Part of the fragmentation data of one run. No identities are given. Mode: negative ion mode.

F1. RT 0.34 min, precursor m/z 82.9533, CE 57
82.9533:100 66.9583:13

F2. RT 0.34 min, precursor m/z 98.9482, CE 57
98.9482:100 82.9533:16 52.9456:1

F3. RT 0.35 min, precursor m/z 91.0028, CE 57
89.1749:100 77.1057:89 78.9432:87

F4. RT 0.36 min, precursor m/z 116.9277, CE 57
116.9277:100 99.9249:82 73.0285:4 59.9816:2

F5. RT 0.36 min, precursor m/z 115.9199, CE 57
115.9198:100 99.9249:84 80.9037:4

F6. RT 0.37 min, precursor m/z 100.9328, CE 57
100.9330:100 84.9502:62

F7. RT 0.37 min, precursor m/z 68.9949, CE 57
68.9948:100 55.3224:5 54.4483:4 52.7336:4

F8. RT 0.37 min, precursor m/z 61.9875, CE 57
61.9874:100 58.4364:2 57.2439:2

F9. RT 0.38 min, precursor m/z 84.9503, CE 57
84.9503:100 68.9553:11 63.0595:2 63.0946:2

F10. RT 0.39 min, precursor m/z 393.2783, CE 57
118.4719:100 261.7998:96 103.7737:93 257.9461:91 86.5339:86 143.1890:86

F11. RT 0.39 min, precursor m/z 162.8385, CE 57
92.9947:100 90.5712:47 73.7581:45 60.1808:44 79.6229:42

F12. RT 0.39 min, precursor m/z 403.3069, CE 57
68.5055:100 61.8523:92 204.6975:88 61.0645:85 187.8685:84 146.6524:83 103.6257:80 167.7129:77 55.8778:68

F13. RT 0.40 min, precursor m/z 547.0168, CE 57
240.9669:100 67.0182:85 58.0541:76 59.0090:75

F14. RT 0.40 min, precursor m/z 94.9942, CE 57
94.9942:100 58.8074:21 56.0457:21

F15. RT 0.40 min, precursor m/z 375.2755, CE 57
195.5921:100 260.8699:90 83.7902:86 204.9715:81 78.1925:80

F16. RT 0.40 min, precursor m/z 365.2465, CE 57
180.0417:100 202.4326:66 89.4672:63 74.6024:60 79.3763:58

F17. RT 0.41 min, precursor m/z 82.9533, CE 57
82.9533:100 66.9583:13 50.9634:1

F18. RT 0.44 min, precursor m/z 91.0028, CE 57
64.7357:100 73.7386:91 59.9210:86

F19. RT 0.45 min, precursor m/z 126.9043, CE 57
79.9565:100 80.9643:53 126.9042:50 63.9615:6

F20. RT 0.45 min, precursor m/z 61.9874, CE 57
61.9874:100

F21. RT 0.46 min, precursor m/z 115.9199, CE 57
115.9199:100 99.9250:71 75.0076:3 54.0058:3

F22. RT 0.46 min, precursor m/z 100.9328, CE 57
99.9249:100 100.9325:14 100.9449:7 100.9255:6

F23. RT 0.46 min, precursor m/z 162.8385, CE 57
162.8386:100 118.9919:4 119.0499:2 134.0697:2

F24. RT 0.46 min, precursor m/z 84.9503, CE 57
84.9503:100 68.9554:12 80.0723:1 52.9602:1 50.9340:1

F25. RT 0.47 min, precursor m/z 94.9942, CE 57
94.9941:100 76.9689:24 56.9209:13 67.0293:11

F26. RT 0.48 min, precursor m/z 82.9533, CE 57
82.9533:100 66.9583:13

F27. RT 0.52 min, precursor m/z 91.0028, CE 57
51.9840:100 52.9528:79 78.9558:79 88.0237:77 55.0149:77 89.0699:75 68.0162:70 79.8814:67

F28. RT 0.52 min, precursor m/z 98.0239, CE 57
98.0240:100 52.2436:18 50.4326:17 87.1022:16

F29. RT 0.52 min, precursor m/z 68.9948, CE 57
68.9948:100 52.3096:4

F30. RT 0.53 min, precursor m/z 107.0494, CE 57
107.0494:100 53.9363:1

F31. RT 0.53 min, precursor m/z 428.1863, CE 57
428.1858:100 227.1385:36 130.0867:24 200.0383:18 183.1501:18 263.0316:13 107.0125:11 125.1507:10

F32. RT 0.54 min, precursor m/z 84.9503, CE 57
84.9503:100 68.9554:13 69.0336:1 80.0709:1 52.9605:1

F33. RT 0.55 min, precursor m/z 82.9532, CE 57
82.9533:100 66.9583:11

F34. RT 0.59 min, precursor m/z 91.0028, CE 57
63.4172:100 52.7137:96 76.4814:95 64.8980:95 71.4586:94 63.8845:92

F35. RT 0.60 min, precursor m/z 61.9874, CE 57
61.9875:100 58.9682:2 53.4523:1

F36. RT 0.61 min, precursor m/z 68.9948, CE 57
68.9948:100 60.0979:3 59.0498:3

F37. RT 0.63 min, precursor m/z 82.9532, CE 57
82.9533:100 66.9583:14 50.9226:1

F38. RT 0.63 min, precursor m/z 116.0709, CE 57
99.9249:100 116.0710:63 85.8868:8

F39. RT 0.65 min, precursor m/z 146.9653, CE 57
61.9874:100 102.9479:21 123.9454:11 87.9245:10 105.9350:5 68.9948:4 84.0070:3

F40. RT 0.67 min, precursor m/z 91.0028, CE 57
63.9309:100 83.0132:90 80.4280:89

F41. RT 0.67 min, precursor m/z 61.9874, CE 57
61.9874:100

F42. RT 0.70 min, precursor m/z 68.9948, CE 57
68.9948:100 64.6493:5

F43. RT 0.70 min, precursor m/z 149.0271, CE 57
149.0274:100 83.5953:65 81.2117:63 52.2940:58 87.2522:56

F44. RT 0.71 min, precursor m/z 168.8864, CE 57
122.8933:100 61.9874:19 122.8715:2

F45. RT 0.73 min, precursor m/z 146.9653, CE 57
61.9874:100 102.9478:11 117.0156:4 123.9456:4 87.9244:3 105.9343:3 103.9200:2

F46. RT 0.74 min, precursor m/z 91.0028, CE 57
85.8854:100 78.9175:93 67.6946:80

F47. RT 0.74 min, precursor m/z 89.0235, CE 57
59.0129:100 89.0235:29

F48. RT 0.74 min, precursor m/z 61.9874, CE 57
61.9874:100

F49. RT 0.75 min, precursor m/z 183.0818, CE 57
183.0819:100 139.0918:86 139.0504:15 139.0388:3 95.0238:3 137.0352:3 136.0693:3 116.9946:3 112.9851:2 68.9946:2

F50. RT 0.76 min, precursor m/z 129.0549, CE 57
129.0550:100 123.2940:28

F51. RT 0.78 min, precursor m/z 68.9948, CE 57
68.9948:100 58.8682:4

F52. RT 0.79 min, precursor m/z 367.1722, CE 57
183.0824:100 139.0921:24 233.2325:21 261.8398:20 250.2693:17

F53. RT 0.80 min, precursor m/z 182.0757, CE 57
138.0853:100 182.0753:88 138.0554:41 108.0447:23

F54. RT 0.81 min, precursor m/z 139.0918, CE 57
139.0917:100 58.4231:16 59.0695:15 118.4687:15 86.2609:15 58.5189:13 56.3181:13

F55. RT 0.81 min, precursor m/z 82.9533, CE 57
82.9533:100 66.9583:12

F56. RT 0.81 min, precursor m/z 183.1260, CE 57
139.0918:100 136.0698:2

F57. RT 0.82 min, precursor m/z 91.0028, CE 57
56.9620:100

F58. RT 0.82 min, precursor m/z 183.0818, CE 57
183.0817:100 139.0917:94 136.0704:2 139.0614:2

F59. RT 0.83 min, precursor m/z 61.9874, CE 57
61.9874:100

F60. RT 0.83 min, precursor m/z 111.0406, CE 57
67.5006:100 102.7693:85 69.1778:84 50.0664:82 64.4552:74 97.7810:68 67.6097:67

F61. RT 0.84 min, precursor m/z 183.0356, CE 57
139.0917:100 104.9359:3

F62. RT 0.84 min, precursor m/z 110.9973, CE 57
68.0129:100 67.0291:76

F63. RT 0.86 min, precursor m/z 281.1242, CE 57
143.8822:100 120.3644:80 55.2829:78

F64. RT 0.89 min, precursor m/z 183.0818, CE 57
183.0819:100 139.0918:88 136.0694:3 102.8683:3

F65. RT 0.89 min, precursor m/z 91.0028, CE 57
78.9556:100 78.9606:96

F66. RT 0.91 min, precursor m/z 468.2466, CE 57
241.1194:100 53.5536:60 104.2096:59 237.6203:59 53.3967:58 86.7874:56

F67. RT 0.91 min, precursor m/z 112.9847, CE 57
68.9948:100 112.9848:3

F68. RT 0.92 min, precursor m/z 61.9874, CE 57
61.9874:100 56.1255:1 57.6264:1

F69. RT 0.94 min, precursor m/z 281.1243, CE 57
61.9873:100 83.0572:36 51.9673:33

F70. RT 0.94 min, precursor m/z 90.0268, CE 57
90.0269:100 72.0161:4 88.0128:3 81.9414:3

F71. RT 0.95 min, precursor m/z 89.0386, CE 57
71.0129:100 87.0080:80 56.9465:60 56.0388:45

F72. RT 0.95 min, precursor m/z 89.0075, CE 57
71.0126:100 77.2570:42

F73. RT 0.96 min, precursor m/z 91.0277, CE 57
91.0278:100 63.0076:5 71.9096:5 64.0922:5

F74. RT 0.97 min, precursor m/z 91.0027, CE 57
85.5094:100 54.7380:98 83.3408:93

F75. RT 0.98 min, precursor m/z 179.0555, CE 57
80.9643:100 107.0498:57 59.9025:36 94.0910:34

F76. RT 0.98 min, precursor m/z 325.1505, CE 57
89.0235:100 118.7555:25 53.3702:24 134.5087:24 110.8210:22 153.9114:22 151.6409:21 101.5438:21 67.2542:20

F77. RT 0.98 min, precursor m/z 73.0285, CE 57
73.0286:100 57.6943:2

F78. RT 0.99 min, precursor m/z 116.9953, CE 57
73.0286:100 99.0081:9

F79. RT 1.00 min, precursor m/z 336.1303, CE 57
117.0186:100 73.0286:29 100.9777:19 148.8988:18

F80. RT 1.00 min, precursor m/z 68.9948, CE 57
68.9948:100 62.6825:4

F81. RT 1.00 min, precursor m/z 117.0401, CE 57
73.0286:100 99.0080:9

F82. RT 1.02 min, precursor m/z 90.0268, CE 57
90.0269:100 67.6772:4 52.9045:4

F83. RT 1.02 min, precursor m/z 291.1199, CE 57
117.0183:100 73.0286:51 139.8197:37 116.9949:36 91.9858:31 151.9746:30

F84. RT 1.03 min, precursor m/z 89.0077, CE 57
71.0130:100

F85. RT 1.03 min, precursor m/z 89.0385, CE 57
87.0076:100 53.4341:83

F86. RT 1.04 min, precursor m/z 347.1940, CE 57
130.0867:100 117.0192:28 234.0781:23 169.0174:22 170.9923:20 126.0683:18

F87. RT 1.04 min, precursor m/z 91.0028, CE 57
81.1172:100 56.0441:84 57.8542:81

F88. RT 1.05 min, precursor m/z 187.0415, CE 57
187.0414:100 115.0199:64 71.0127:4 116.9949:3 114.9964:2 100.8708:2 134.0075:1

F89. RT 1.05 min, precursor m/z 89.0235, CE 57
89.0236:100 57.9190:4

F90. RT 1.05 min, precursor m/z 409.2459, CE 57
409.2463:100 77.6655:20 397.9941:20 171.2547:17 85.2478:16

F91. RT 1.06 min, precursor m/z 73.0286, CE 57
73.0286:100 58.3803:1

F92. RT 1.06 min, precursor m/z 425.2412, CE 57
425.2404:100 213.1250:41 85.7674:27 101.5284:26 140.0921:24

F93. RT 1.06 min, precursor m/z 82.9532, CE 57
82.9533:100 66.9584:10 54.6616:1

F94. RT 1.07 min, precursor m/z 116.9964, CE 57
73.0286:100 99.0079:10

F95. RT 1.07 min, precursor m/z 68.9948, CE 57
68.9949:100 50.2076:6 50.6452:6 51.0675:6

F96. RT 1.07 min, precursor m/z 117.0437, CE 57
73.0286:100 99.0079:10

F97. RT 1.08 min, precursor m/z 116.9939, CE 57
73.0286:100 99.0079:10

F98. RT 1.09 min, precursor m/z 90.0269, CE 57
90.0268:100 71.9022:7 70.9967:7 60.0894:7 58.9109:6 57.0339:6 81.0406:6 65.0520:6 58.8953:6 72.0651:6

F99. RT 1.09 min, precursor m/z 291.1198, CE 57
79.9563:100 116.9948:59 117.4703:56 159.5032:49 114.7511:48 143.4504:47 63.3631:42

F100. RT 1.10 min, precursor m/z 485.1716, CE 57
259.0756:100 231.9086:58 411.7352:52 202.0592:51 91.0876:47

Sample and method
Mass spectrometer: Thermo Q Exactive HF hybrid Orbitrap
This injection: medium: Brain Heart Infusion; treatment: Ozagrelhydrochloride; run type: medium control; dose: 20 µM; material: bacterial growth medium
Data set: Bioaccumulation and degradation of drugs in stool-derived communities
